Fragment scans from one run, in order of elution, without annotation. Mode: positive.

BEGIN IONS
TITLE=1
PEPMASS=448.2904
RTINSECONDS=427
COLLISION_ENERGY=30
266.1798 28
212.5125 26
202.1068 25
123.6067 25
93.1951 26
88.1122 100
76.5687 27
66.5117 26
END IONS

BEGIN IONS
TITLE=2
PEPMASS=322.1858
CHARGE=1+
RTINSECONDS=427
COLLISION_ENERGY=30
320.2285 89
319.1011 77
318.2724 80
315.7304 85
295.7196 91
295.0602 96
291.0753 100
282.8794 81
262.1967 84
256.1883 80
232.1002 80
215.1580 79
210.1656 86
197.0173 90
193.2456 78
189.7840 85
189.0467 83
172.0462 85
166.8999 81
148.0770 99
141.8371 93
124.9001 83
109.1010 98
106.9628 85
79.9183 92
75.9390 80
72.8876 82
60.8862 80
END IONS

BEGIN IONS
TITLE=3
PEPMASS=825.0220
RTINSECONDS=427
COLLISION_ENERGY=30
766.4506 10
765.4450 20
642.4567 42
641.4534 100
620.4700 4
619.4705 7
487.2231 4
335.2587 3
184.0731 44
146.9816 64
93.0698 3
END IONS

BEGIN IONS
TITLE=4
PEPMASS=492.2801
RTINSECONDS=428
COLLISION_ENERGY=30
396.5826 87
167.7832 65
154.0918 66
102.1273 100
END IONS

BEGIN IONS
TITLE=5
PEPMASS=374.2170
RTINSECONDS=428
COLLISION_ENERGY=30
118.9250 69
88.1121 100
END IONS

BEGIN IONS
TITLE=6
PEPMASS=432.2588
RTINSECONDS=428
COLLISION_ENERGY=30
300.9816 22
107.8375 25
88.1120 100
58.2768 21
53.2327 23
END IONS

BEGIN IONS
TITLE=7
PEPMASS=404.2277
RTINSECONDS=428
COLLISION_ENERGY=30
333.5085 29
125.4660 27
123.0801 31
118.8070 26
88.1119 100
82.2235 28
52.0336 25
END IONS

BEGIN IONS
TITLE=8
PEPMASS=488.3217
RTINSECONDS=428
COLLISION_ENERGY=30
289.8354 59
256.0559 69
88.1122 100
END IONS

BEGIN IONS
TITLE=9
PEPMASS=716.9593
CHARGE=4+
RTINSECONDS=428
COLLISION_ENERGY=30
921.4957 17
859.5558 19
856.8601 22
768.4773 24
716.9645 100
663.9270 24
663.4349 35
639.4057 17
601.3944 21
601.0601 18
533.3353 26
476.3121 21
426.2728 19
325.7228 25
285.1831 29
216.1232 39
202.1080 34
END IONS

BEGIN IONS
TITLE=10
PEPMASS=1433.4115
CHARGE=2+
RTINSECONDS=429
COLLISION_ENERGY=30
2682.6370 8
2285.4578 6
2229.6055 6
1701.1713 5
1433.4187 100
1326.3702 7
1282.8125 6
1113.6495 5
869.4132 5
851.5394 5
782.4905 7
650.4351 6
499.2934 5
467.3494 5
385.2717 7
367.2574 8
298.2005 10
285.1819 13
284.1866 7
228.3068 5
216.1229 16
202.1080 8
199.7312 4
END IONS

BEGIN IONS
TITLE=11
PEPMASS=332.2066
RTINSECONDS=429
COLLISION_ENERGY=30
226.5484 84
158.0163 83
117.4561 82
99.2320 89
88.1116 100
86.0726 77
59.7579 87
54.1690 79
53.5077 92
END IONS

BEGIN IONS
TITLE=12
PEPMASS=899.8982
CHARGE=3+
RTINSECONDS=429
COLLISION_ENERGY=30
1265.7587 14
1200.7556 15
1200.2430 12
983.5948 9
982.5884 17
899.8991 100
828.5289 11
828.1934 17
782.4784 9
768.4623 13
761.1556 15
760.8224 10
675.4352 9
581.3782 9
568.3635 14
567.3615 12
533.8340 12
533.3329 16
499.3013 16
485.2856 16
391.7450 21
325.7236 9
298.2030 21
285.1815 28
284.1865 13
217.1270 10
216.1232 93
202.1069 33
END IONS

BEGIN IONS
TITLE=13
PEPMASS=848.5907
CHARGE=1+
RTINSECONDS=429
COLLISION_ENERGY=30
665.4783 6
471.8784 3
422.2888 4
184.0732 100
110.8994 3
END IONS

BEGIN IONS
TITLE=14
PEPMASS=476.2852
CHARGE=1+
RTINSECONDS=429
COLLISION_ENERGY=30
466.8008 71
340.0436 60
102.1269 67
88.1118 100
56.9891 56
END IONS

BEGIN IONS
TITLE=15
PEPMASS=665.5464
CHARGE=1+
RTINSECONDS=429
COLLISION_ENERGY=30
665.5502 38
340.3210 100
323.9139 20
184.0734 58
174.0872 22
109.9935 18
END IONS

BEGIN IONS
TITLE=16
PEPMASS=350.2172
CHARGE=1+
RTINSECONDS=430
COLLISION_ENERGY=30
274.1378 100
228.3009 90
215.2188 88
88.9021 88
65.6551 92
59.7505 98
58.6265 89
END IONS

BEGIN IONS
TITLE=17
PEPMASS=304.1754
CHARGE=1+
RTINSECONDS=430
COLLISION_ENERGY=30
197.9785 99
134.4498 70
109.1356 75
99.0439 100
83.4446 76
END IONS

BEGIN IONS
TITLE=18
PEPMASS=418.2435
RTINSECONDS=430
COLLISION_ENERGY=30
241.9854 87
206.0791 94
130.3514 94
83.2912 87
80.3697 86
74.0961 100
END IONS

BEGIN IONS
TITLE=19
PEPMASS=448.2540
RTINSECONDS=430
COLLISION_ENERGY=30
432.7258 22
150.1236 22
88.1118 100
63.0049 21
END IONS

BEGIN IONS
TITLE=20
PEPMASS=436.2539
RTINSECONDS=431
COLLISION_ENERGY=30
193.0268 17
167.0332 22
149.0226 100
71.0857 21
END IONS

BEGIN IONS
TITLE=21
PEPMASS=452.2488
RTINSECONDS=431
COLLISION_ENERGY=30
357.0337 100
309.9608 92
143.1599 88
139.1009 93
122.0990 94
99.0446 99
END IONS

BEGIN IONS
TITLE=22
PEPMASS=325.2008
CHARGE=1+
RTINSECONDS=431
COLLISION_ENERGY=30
282.5186 80
169.0863 100
165.6006 82
END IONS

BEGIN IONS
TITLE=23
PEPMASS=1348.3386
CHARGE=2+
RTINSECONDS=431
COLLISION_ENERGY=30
2399.4802 18
2116.2812 13
1833.1459 14
1832.1021 13
1549.9357 11
1348.3464 100
1265.7800 11
1242.2975 11
1241.7798 14
1241.2716 12
1141.2336 16
1065.6633 17
1051.6437 10
958.1039 16
851.5474 14
850.5375 12
782.4802 18
768.4596 14
581.3817 24
568.3604 18
499.2999 30
485.2841 13
367.2597 18
298.2001 57
285.1799 41
284.1855 16
216.1227 84
202.1080 26
END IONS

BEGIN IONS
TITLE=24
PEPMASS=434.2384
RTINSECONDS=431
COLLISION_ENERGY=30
394.3925 75
343.2009 83
88.1121 100
66.0415 75
END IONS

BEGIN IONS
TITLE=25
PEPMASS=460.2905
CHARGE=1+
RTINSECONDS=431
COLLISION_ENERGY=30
383.3157 56
251.8905 28
159.0658 100
159.0504 29
149.9738 30
119.0855 35
102.1275 30
88.1114 51
66.9745 28
END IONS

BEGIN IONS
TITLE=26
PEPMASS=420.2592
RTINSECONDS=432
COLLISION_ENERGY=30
133.7414 70
114.5575 72
101.0597 100
77.1490 85
70.5348 71
68.4287 77
END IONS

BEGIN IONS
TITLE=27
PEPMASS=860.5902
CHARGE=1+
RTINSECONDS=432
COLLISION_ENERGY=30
677.5105 12
414.0840 7
184.0731 100
100.8705 7
END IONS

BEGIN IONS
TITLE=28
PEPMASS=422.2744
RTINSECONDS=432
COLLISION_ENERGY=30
366.3364 100
290.8997 8
283.2645 29
262.7244 9
128.1073 31
110.1460 9
END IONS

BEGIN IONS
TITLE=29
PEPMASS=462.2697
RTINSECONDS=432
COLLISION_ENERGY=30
433.4781 51
283.2647 100
101.9248 42
99.0438 48
88.1120 79
END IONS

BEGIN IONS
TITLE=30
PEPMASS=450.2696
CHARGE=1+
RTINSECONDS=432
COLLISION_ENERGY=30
363.5406 40
154.7594 36
119.2807 33
88.1120 100
59.0603 52
55.6652 33
END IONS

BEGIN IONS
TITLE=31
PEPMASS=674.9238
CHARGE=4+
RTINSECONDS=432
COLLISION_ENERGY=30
1087.1409 18
1048.0637 25
774.9812 29
715.9750 17
699.4156 19
674.9258 100
621.6447 19
621.3967 49
621.1461 34
544.6746 17
485.2832 22
433.2870 18
426.2739 23
391.7416 34
285.1855 17
284.6818 15
216.1231 48
202.1074 35
END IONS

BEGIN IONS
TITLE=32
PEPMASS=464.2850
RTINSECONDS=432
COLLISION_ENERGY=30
414.4451 87
267.3991 93
158.7284 96
104.7656 80
88.6747 98
65.1853 85
56.2636 81
50.3462 100
END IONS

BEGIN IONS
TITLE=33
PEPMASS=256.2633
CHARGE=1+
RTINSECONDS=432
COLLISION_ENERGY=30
256.2623 100
192.9276 20
128.7464 18
126.4457 20
95.7465 18
63.7669 18
END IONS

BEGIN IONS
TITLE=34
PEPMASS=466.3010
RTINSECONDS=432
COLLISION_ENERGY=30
366.3352 100
326.3052 26
309.2793 24
132.0278 7
73.9693 7
END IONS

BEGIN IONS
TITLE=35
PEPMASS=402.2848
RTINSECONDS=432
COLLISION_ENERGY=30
169.7997 47
112.0554 46
102.1275 72
88.1117 100
END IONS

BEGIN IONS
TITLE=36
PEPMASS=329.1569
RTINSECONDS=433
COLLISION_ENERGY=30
207.1124 98
153.0932 95
141.1093 100
END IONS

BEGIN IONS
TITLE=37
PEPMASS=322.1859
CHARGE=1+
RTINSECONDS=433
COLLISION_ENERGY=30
299.9077 96
242.8862 91
97.6470 89
52.7559 100
END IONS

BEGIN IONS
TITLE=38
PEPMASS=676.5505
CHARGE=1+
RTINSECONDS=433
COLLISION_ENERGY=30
373.2743 7
355.2633 100
355.2182 3
337.2502 4
245.1520 5
221.9487 4
184.0731 27
END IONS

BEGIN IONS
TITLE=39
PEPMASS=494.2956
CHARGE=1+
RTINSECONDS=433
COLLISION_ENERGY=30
468.0158 100
185.9142 97
122.2960 99
113.7100 93
97.0269 93
77.7889 97
END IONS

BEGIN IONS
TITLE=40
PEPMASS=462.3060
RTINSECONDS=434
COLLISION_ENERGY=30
364.2389 32
283.2628 100
102.1275 29
88.1120 38
END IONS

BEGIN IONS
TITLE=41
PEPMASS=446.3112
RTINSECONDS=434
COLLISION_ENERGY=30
424.7319 47
257.1651 50
93.9963 52
88.1118 100
54.0658 48
END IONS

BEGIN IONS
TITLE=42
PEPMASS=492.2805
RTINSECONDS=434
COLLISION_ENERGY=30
291.0612 63
200.6211 73
102.1274 100
98.4326 79
74.6474 65
69.4720 63
65.2669 61
END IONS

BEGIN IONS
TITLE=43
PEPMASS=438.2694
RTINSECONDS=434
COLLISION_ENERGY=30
200.3823 100
133.0858 89
109.1640 83
89.0596 84
80.0631 92
62.8565 71
55.5332 68
END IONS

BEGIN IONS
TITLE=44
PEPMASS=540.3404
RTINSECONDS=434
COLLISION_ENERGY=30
170.4074 30
133.0860 100
123.1162 41
107.3858 31
89.0596 59
60.3098 29
END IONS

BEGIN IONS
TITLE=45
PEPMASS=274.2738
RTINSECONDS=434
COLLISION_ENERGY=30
274.2746 100
239.1281 67
193.1217 53
186.8030 30
152.0731 32
78.0598 30
END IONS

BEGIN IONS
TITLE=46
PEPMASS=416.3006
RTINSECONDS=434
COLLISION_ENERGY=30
130.9400 57
121.9063 58
121.1034 57
88.1119 100
END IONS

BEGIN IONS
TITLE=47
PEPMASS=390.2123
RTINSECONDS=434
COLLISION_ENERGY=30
161.2252 12
149.0230 100
75.4250 11
59.6716 10
END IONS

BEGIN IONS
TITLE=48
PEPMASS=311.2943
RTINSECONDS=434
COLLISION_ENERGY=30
2807.3494 100
792.9453 78
447.0194 78
END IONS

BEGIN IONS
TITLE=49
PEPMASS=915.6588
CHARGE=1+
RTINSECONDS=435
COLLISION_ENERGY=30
184.0734 100
141.5924 26
END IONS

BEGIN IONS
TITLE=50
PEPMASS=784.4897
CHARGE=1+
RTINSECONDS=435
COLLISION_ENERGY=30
738.5664 8
326.3634 7
184.0730 100
159.7853 7
146.5431 10
128.3408 8
101.6096 7
END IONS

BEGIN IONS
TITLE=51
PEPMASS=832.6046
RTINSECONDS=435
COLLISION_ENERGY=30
187.0822 4
186.0776 23
185.0765 25
184.0731 100
124.9998 4
END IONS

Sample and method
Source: Caenorhabditis elegans
Instrument: Thermo Orbitrap ID-X Tribrid
Medium: NGM plates with OP50, 51 mM NaCl
Material: whole worms (day 1 adults)
Genotype: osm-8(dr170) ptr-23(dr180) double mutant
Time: day 1 adult
Method: positive mode lipidomics, C18
This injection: sample source: C.Elegans tissue
Project: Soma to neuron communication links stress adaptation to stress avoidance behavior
